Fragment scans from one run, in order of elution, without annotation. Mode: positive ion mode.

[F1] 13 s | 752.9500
#m/z intensité
90.9775 2008
129.0508 1069
158.9643 3887
162.9396 514
200.9517 500
216.9212 384
218.9204 370
226.9509 10000
288.9217 893
298.9133 1176
336.9308 440
362.9293 1555
366.9072 977
414.8637 500
414.9395 588
430.9104 1041
434.8898 754

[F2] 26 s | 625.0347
#m/z intensité
393.9710 247
455.9873 220
475.9940 231
477.9899 459
540.0058 1217
558.0161 379
622.0286 10000
623.0316 2081

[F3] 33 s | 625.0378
#m/z intensité
393.9710 229
455.9882 200
475.9937 224
477.9889 456
540.0069 1141
558.0150 351
622.0285 10000
623.0316 2043

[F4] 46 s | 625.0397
#m/z intensité
393.9705 224
475.9956 234
477.9892 432
540.0060 1113
558.0170 349
622.0287 10000
623.0314 2041

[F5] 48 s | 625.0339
#m/z intensité
393.9707 247
475.9935 246
477.9901 439
540.0065 1115
558.0168 360
622.0287 10000
623.0319 2107

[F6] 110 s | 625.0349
#m/z intensité
393.9708 281
455.9872 204
475.9930 272
477.9902 428
540.0065 1185
558.0170 396
622.0290 10000
623.0316 2035

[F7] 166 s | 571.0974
#m/z intensité
226.0259 247
279.0914 321
293.0141 1639
294.0172 217
295.0107 273
301.0732 10000
302.0777 1484
303.0700 381

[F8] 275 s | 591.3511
#m/z intensité
105.0691 221
117.0688 283
191.0837 223
233.1319 1121
234.1362 204
278.1904 10000
279.1944 1775

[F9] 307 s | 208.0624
#m/z intensité
84.9601 2310
105.0700 1893
184.1125 10000
185.1149 1445

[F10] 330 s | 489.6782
#m/z intensité
268.0974 4866
269.1005 867
280.0647 572
298.0759 590
305.0815 1472
314.0866 2778
316.0858 679
319.0970 3462
320.0999 391
324.0557 272
328.1020 5166
329.1047 526
333.1126 8901
334.1129 1069
335.1084 247
342.0665 304
342.1174 10000
343.1203 1171
344.1154 285
370.0970 685
388.1075 752
489.6772 1014

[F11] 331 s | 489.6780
#m/z intensité
268.0975 4849
269.1008 873
280.0649 563
298.0760 655
305.0818 1548
314.0867 2913
315.0898 262
316.0863 688
319.0972 3657
320.1002 361
328.1023 5322
329.1050 589
333.1128 8975
334.1134 1130
335.1082 274
342.0668 271
342.1177 10000
343.1204 1160
344.1148 272
370.0971 682
388.1075 756
489.6778 1010

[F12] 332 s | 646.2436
#m/z intensité
268.0970 834
314.1388 226
319.0975 207
328.1024 212
333.1127 1924
336.1219 10000
336.3633 211
337.1241 2849
342.1178 1459
489.6779 1361
490.1796 872
490.6812 274

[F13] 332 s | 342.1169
#m/z intensité
184.1113 729
212.1063 1483
213.1117 215
268.0970 10000
269.1008 2250
270.1053 323
280.0668 475
286.1090 241
298.0763 644
314.0510 300
314.0847 483
316.0875 717
319.0951 219
326.0451 302
328.1005 659
332.0594 228
333.1111 375
334.0967 461
342.1214 249

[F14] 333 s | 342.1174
#m/z intensité
99.0480 205
139.0054 266
184.1115 858
212.1069 1593
260.0281 202
268.0977 10000
269.0983 1118
280.0627 373
298.0738 1066
302.0571 207
314.0457 291
314.0860 498
316.0845 804
319.0983 469
326.0526 427
328.1028 390
333.1118 365
334.0982 755
342.1169 511

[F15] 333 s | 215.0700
#m/z intensité
84.9611 502
84.9970 585
90.9037 512
91.0534 409
97.9928 626
103.0064 1294
131.9298 735
156.0798 507
162.0913 1501
168.0770 476
181.0464 409
184.1122 10000
196.1103 916
212.1060 9399
213.1113 927

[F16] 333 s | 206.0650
#m/z intensité
84.9604 1124
103.0061 695
157.0157 713
184.1117 10000
185.1174 1298

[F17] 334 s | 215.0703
#m/z intensité
92.9050 1606
97.9928 1707
123.0802 1989
131.9319 3293
184.1130 10000
196.1153 2169
212.1086 9858

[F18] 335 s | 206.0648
#m/z intensité
148.0917 5938
149.0611 4788
167.0363 4971
184.1121 10000
185.1158 5879

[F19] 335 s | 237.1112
#m/z intensité
85.0001 3103
123.0783 3633
139.0055 8081
165.0912 3184
184.1118 10000
197.0848 3142
212.1090 6978
215.0925 6816
233.1067 5635

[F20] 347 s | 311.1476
#m/z intensité
109.0995 438
123.0808 448
184.1144 1160
212.1095 1206
268.0968 10000
309.1660 412

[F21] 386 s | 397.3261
#m/z intensité
123.0398 578
209.0789 726
211.0926 440
237.1058 469
265.1033 452
379.3150 10000
380.3153 3105
381.3228 612
382.3154 446

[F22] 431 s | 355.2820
#m/z intensité
85.0497 584
99.0591 606
113.0586 684
123.0416 563
223.0960 734
237.1130 563
355.2812 10000

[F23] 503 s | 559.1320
#m/z intensité
123.0432 227
179.0656 68
181.0824 109
184.8872 64
191.1022 66
197.0793 77
218.9239 100
223.0611 91
225.0684 71
355.1359 66
356.0742 83
357.0642 82
358.0635 68
371.1706 65
501.3280 68
557.3119 69
557.4087 107
559.1313 10000

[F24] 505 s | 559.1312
#m/z intensité
123.0412 86
128.9542 70
137.0584 54
158.9650 85
181.0827 102
197.0801 127
209.0273 55
209.0751 52
223.0625 139
225.0461 68
226.9499 82
268.0001 75
287.0084 74
301.0615 79
302.0590 64
311.1389 61
356.0756 73
357.0702 79
358.0681 74
559.1310 10000

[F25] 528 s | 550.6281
#m/z intensité
90.9771 246
109.1000 225
121.0628 357
123.0427 510
193.0836 314
197.0787 244
209.0819 268
211.0941 321
218.9169 237
219.1016 196
226.9493 287
235.1302 418
237.1075 205
251.1295 193
265.1096 324
267.1192 254
277.1384 370
305.1828 215
307.1486 338
473.3906 278
547.4363 222
550.6290 10000

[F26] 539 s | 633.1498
#m/z intensité
223.0637 108
224.0648 53
225.0438 54
226.9520 70
299.0602 51
355.0693 77
356.0718 91
357.0673 216
358.0670 72
373.0974 59
633.1498 10000

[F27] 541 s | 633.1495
#m/z intensité
90.9774 211
99.0441 211
123.0422 468
179.0700 171
181.0831 340
205.0853 225
226.9493 656
237.1099 206
249.1112 332
251.1241 219
253.1457 190
261.1048 208
294.8669 184
309.1288 173
325.1643 175
349.1617 179
403.3184 188
473.3961 177
630.4629 210
631.4102 206
631.5106 215
633.1501 10000

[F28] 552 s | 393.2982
#m/z intensité
121.0285 203
123.0413 524
149.0234 10000
150.0255 1453
163.0744 287
179.0710 295
188.0211 265
207.0980 225
209.0774 273
221.0782 217
223.0958 331
237.1094 251
265.1380 293
307.1554 366
323.1455 273
335.1464 476
335.1857 334
379.3119 267
391.1696 201
391.2402 223
391.2829 235
393.2972 1049

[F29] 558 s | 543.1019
#m/z intensité
123.0403 1313
139.0708 935
181.0822 1342
197.0779 1864
200.9518 10000
205.0448 853
209.0793 1031
216.9204 1403
221.1140 812
237.1120 1176
251.1232 804
256.2645 2771
281.1379 1107
283.2632 1011
284.2882 812
311.2960 2097
312.2931 867
487.4048 1107
540.5374 2360
541.2886 1342
541.5323 908
543.1016 1238

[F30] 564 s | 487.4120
#m/z intensité
80.9479 209
90.9777 242
123.0412 485
133.1032 211
137.0568 264
158.9624 656
184.8860 193
200.9525 348
209.0792 549
210.0826 276
216.9223 367
221.1115 197
223.0930 283
226.9522 541
228.2318 233
237.1115 336
251.1231 205
277.1704 180
283.1142 227
431.2423 174
485.3963 303
487.4123 10000

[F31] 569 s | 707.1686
#m/z intensité
195.1001 56
200.9520 76
223.0633 61
237.1085 66
293.1331 52
355.0687 76
357.0683 124
707.1684 10000

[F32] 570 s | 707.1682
#m/z intensité
123.0414 93
137.0574 75
184.8896 51
195.0967 54
200.9511 107
226.9504 100
237.1092 53
253.1037 61
293.1353 51
355.0728 50
357.0714 60
367.1734 63
704.5472 51
707.1686 10000

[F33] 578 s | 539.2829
#m/z intensité
123.0427 3513
158.9646 1009
177.0912 1063
181.0823 2350
184.8882 1516
193.0859 1144
200.9530 10000
209.0776 1388
223.0940 1273
235.1351 1226
237.1087 3833
251.1279 1171
256.2615 2852
267.1219 1293
282.2799 3047
300.2872 1252
307.1504 1219
309.1296 1415
311.1455 1077
311.2910 1801
537.2604 1604
539.2767 1652

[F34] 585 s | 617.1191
#m/z intensité
123.0410 209
181.0824 135
195.0985 195
197.0769 138
200.9539 197
216.9207 265
218.9223 151
225.0637 156
226.9506 144
237.1083 175
295.1584 167
311.1452 155
355.0650 138
393.9717 127
475.9915 141
477.9910 176
540.0073 581
558.0135 229
615.3301 191
615.4536 230
615.5256 235
617.1177 10000

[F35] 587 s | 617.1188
#m/z intensité
123.0414 447
158.9663 250
193.0844 383
197.0788 240
216.9260 272
223.0630 306
237.1111 294
251.1231 355
283.0484 233
299.0610 260
301.0608 280
331.9586 222
355.0659 263
357.0681 434
393.9695 231
475.9902 348
477.9889 536
540.0054 923
558.0138 519
614.5287 260
615.5262 488
617.1196 10000

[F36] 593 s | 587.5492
#m/z intensité
90.9758 183
123.0431 581
132.9866 200
137.0568 199
158.9631 265
163.0723 202
181.0849 283
193.0859 204
195.0987 226
197.0792 304
200.9510 469
209.0770 226
216.9222 190
237.1073 177
251.1242 237
311.1416 179
327.1378 189
529.4583 368
530.4654 199
585.2996 175
585.4851 622
587.5490 10000

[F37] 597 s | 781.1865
#m/z intensité
123.0423 51
200.9542 52
226.9516 71
355.0683 83
357.0713 69
373.0984 59
431.0819 58
781.1864 10000

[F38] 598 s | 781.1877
#m/z intensité
90.9762 77
123.0417 147
137.0587 68
158.9619 51
181.0821 82
193.0827 96
200.9515 78
209.0756 94
216.9218 70
225.0677 64
226.9524 214
235.1281 69
237.1128 119
253.1060 59
295.1505 77
325.1625 55
355.0685 99
356.0709 72
357.0678 97
358.0768 65
359.0309 54
781.1866 10000

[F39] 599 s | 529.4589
#m/z intensité
90.9739 309
123.0416 1444
137.0578 376
158.9641 1460
179.0691 336
181.0821 575
184.8882 345
193.0831 539
195.1001 448
200.9516 926
209.0804 496
223.0945 392
226.9516 730
237.1090 433
267.1214 457
271.1183 345
283.1168 311
307.1536 383
526.2806 327
527.2496 550
527.4464 1097
529.4577 10000

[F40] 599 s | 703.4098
#m/z intensité
123.0407 1815
132.9885 1206
158.9646 1324
193.0825 1279
195.0988 1161
197.0782 970
209.0813 958
218.9203 896
226.9516 10000
253.1021 1178
267.1220 1550
311.1488 1353
349.2039 896
362.9287 1127
645.3667 1014
671.3779 2954
672.3913 2250
689.3838 1235
701.3354 1077
701.3945 1843
701.5630 2891
703.4076 4695

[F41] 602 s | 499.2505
#m/z intensité
90.9776 4863
123.0415 4202
132.9874 1261
137.0572 3354
158.9642 10000
162.9976 1316
163.0747 1140
177.0887 1759
179.0662 1194
181.0827 2262
195.0974 1741
197.0774 1334
209.0752 1729
223.0933 1243
226.9509 6357
237.1078 2583
251.1208 1365
253.1447 1243
295.1457 1661
309.1655 1158
497.2391 1461
497.2740 1886

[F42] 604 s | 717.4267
#m/z intensité
123.0420 1357
158.9672 992
177.0894 1031
195.1012 776
209.0808 771
226.9510 1648
237.1132 1014
242.9357 899
310.9271 780
416.3089 780
482.2556 996
497.2775 2494
498.2784 925
669.4041 6743
670.4102 10000
671.4155 3948
672.4144 1097
687.4276 1600
702.4020 3650
703.4007 2654
715.5462 784
717.4167 2274

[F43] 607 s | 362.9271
#m/z intensité
90.9767 10000
121.0609 922
125.0221 699
137.0579 776
158.9643 7012
184.8864 725
191.0689 782
193.0824 909
211.0938 681
226.9541 2258
237.1094 1119
275.1594 693
277.1438 630
277.1750 636
303.1600 929
305.1351 1292
307.1505 827
308.1511 636
361.1473 1151
361.2026 2004
361.2358 1858
361.2716 1335

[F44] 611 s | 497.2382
#m/z intensité
90.9767 2893
121.0617 1663
123.0419 4316
137.0570 3030
158.9637 10000
163.0722 1470
165.0514 1389
177.0876 1304
179.0673 3000
181.0841 2466
193.0824 2335
195.0996 2391
209.0785 1327
226.9500 5854
235.1308 1760
237.1097 4402
251.1257 2306
295.1160 1367
295.1510 1777
307.1508 1464
323.1470 1669
495.2564 1726

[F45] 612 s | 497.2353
#m/z intensité
90.9767 3435
123.0416 6514
137.0569 3979
158.9639 10000
179.0681 1835
181.0830 3606
195.0993 1805
197.0784 1686
209.0778 1855
223.0913 1855
226.9507 6836
235.0916 2344
237.1094 5693
239.0898 1721
251.1254 1721
253.1038 2563
281.1328 1891
295.1506 1805
309.1320 1912
309.1675 2096
495.2579 1835
497.2308 2196

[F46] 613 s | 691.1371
#m/z intensité
123.0427 87
158.9654 78
216.9216 141
223.0622 121
224.0648 76
225.0609 100
226.9513 191
281.0501 51
282.0504 56
283.0496 66
299.0619 160
300.0634 76
301.0602 97
355.0700 104
356.0707 93
357.0683 152
691.1363 10000

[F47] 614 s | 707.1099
#m/z intensité
123.0415 3328
132.9864 1007
137.0567 1254
158.9621 1487
165.0530 1007
177.0864 980
179.0704 1445
181.0863 1123
195.0647 1069
197.0792 1487
200.9509 2233
209.0790 1260
216.9221 2834
226.9503 4185
237.1115 1836
265.1012 1021
277.1429 1055
293.1424 1171
311.1427 1069
367.1750 1048
705.4959 1267
707.1119 10000

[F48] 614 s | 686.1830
#m/z intensité
123.0405 2925
137.0579 2465
181.0837 2031
195.1006 2167
197.0778 2026
216.9230 3441
218.9215 1991
223.0617 5886
224.0639 1862
225.0459 2215
226.9513 3785
237.1076 2270
281.0499 3122
285.0087 1977
299.0632 5520
300.0609 1991
355.0696 10000
356.0705 3705
357.0733 1788
371.0995 1923
429.0877 2073
683.5532 1965

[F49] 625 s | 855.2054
#m/z intensité
123.0413 123
158.9629 153
179.1051 89
181.0826 93
197.0779 125
200.9513 149
226.9513 506
237.1089 108
253.1000 91
279.1212 95
281.0542 107
310.9330 104
355.0699 283
357.0691 130
362.9258 121
371.1060 105
378.9139 100
437.1963 91
446.8992 107
505.2737 93
853.6804 96
855.2047 10000

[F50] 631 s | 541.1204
#m/z intensité
123.0421 396
137.0578 165
158.9642 278
177.0904 195
181.0843 422
193.0833 272
195.1006 164
197.0778 178
200.9517 1370
223.0942 298
235.1297 165
237.1099 503
251.1266 239
253.1032 213
253.1406 173
256.2642 234
279.1216 235
282.2814 271
295.1530 253
539.2596 171
539.2980 161
541.1201 10000

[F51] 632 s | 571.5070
#m/z intensité
123.0417 1503
137.0593 403
158.9642 664
181.0851 840
193.0856 698
195.0994 392
197.0795 897
200.9523 458
209.0780 384
216.9228 361
221.1140 564
223.0942 361
237.1099 1096
251.1251 360
267.1190 385
284.2972 373
295.1542 500
307.1497 344
568.5673 382
569.3127 618
569.4844 441
571.5070 10000

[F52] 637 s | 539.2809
#m/z intensité
123.0423 3315
137.0580 1324
181.0847 2922
193.0839 2391
195.1005 2144
197.0774 1703
200.9526 10000
205.0828 1440
209.0801 1729
221.1161 1356
223.0926 1320
226.9537 1320
237.1088 3625
251.1242 1833
267.1223 1350
277.1394 1703
282.2808 2632
295.1533 1829
307.1480 1398
311.2906 1655
537.2537 2480
537.2920 1466

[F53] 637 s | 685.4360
#m/z intensité
90.9779 591
123.0426 1251
137.0574 1433
158.9635 632
164.0803 567
179.0688 685
181.0824 786
195.0999 543
197.0788 1367
209.0794 770
211.0942 567
216.9225 1115
221.1142 555
226.9523 1768
237.1101 1143
253.1046 820
269.1384 516
293.1380 567
323.1477 661
683.3561 620
683.6371 2219
685.4362 10000

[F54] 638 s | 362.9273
#m/z intensité
90.9776 10000
123.0425 820
139.0733 533
158.9649 5996
162.9985 662
177.0883 537
181.0842 845
191.0669 1053
193.0838 1166
195.0974 712
209.0793 571
223.0976 616
226.9510 2642
237.1093 566
275.1610 816
277.1422 646
303.1208 525
305.1368 1016
305.2138 562
307.1515 1241
361.1474 1658
361.2391 904

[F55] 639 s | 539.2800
#m/z intensité
123.0421 4282
137.0560 2913
179.0662 1873
181.0829 3489
193.0815 2839
195.0994 2383
200.9529 10000
209.0808 2981
221.1178 1671
223.0989 1644
237.1094 5005
251.1272 2020
256.2631 2537
267.1189 1658
277.1421 2228
279.1219 2544
282.2843 2155
293.1365 2847
295.1528 2410
309.1679 1792
311.1437 1611
537.2597 4517

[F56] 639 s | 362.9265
#m/z intensité
90.9771 10000
123.0427 949
137.0578 637
158.9643 7358
163.0717 770
179.0682 1137
181.0870 569
193.0856 1476
209.0779 619
219.1028 812
226.9530 4036
237.1089 1407
293.1390 642
295.1124 757
305.1354 1022
305.1767 1188
305.2042 784
307.1117 1068
307.1481 1710
361.1563 977
361.2315 945
361.2708 779

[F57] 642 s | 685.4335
#m/z intensité
121.0629 528
123.0416 1398
158.9627 718
181.0821 624
195.0989 588
197.0766 817
209.0782 809
211.0905 760
216.9224 1081
221.1153 543
223.0934 554
226.9525 1421
237.1141 595
251.1273 682
253.1043 1086
295.1496 862
325.1667 619
367.1771 546
381.1924 671
683.5515 533
683.6304 4365
685.4366 10000

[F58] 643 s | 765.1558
#m/z intensité
123.0420 1342
137.0564 1458
158.9651 1541
181.0844 751
197.0803 994
200.9539 1046
209.0802 746
211.0977 647
216.9237 1070
218.9197 1190
221.1109 587
226.9519 5332
237.1101 1354
253.1058 814
293.1354 695
295.1514 986
309.1670 715
311.1464 591
362.9264 1042
422.8823 870
761.5889 559
765.1547 10000

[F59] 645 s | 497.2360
#m/z intensité
90.9773 4937
123.0418 3381
137.0575 1765
158.9643 10000
165.0518 1070
177.0880 1316
179.0685 1401
181.0823 2585
193.0825 2151
195.1006 1010
197.0801 1544
209.0791 2761
226.9516 6030
235.1322 934
237.1093 2642
251.1249 1338
253.1037 1338
293.1368 1034
295.1508 1694
325.1618 942
495.2583 1641
497.2391 1262

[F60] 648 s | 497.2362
#m/z intensité
90.9771 5483
123.0417 3008
137.0573 1777
158.9640 10000
163.0739 1627
181.0824 2634
193.0831 2006
195.0983 1029
197.0793 1405
209.0778 1683
223.0941 1578
226.9516 6743
235.1279 1221
237.1095 2554
251.1263 1157
253.1038 1293
267.1223 1165
279.1186 1052
295.1507 1803
311.1453 1146
495.2517 1247
497.2380 1074

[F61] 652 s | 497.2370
#m/z intensité
90.9771 6826
121.0626 1011
123.0416 2966
137.0569 2014
158.9641 10000
177.0896 1412
179.0678 2937
181.0842 3706
193.0827 2140
195.0997 969
197.0782 2979
209.0788 1254
223.0953 1730
226.9510 6943
235.1274 2164
237.1112 3066
251.0910 1116
251.1235 1968
265.1018 1129
295.1514 1174
495.2553 1721
497.2356 1404

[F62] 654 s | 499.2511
#m/z intensité
90.9769 4878
123.0415 2539
137.0578 1038
158.9642 10000
162.9973 880
179.0668 1209
181.0817 1693
193.0836 1874
195.0997 1619
197.0782 1434
209.0751 1172
223.0933 840
226.9520 7295
235.1298 1018
237.1086 2412
251.1259 1622
253.1051 1619
277.1388 843
293.1346 971
293.1672 829
295.1515 1115
311.1463 863

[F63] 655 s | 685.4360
#m/z intensité
123.0419 975
137.0567 523
158.9628 546
181.0843 769
193.0847 486
195.1000 386
197.0770 572
209.0775 453
211.0945 528
216.9222 696
226.9520 1123
235.1323 461
237.1101 1169
251.1262 468
267.1229 386
325.1611 418
619.5302 383
627.5670 1224
683.3471 592
683.5665 732
683.6266 1472
685.4365 10000

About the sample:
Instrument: maXis
Run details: run type: standard; method: maXis LC-MS/MS; material: standard mix
Data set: Seaweed Digestion Cultures
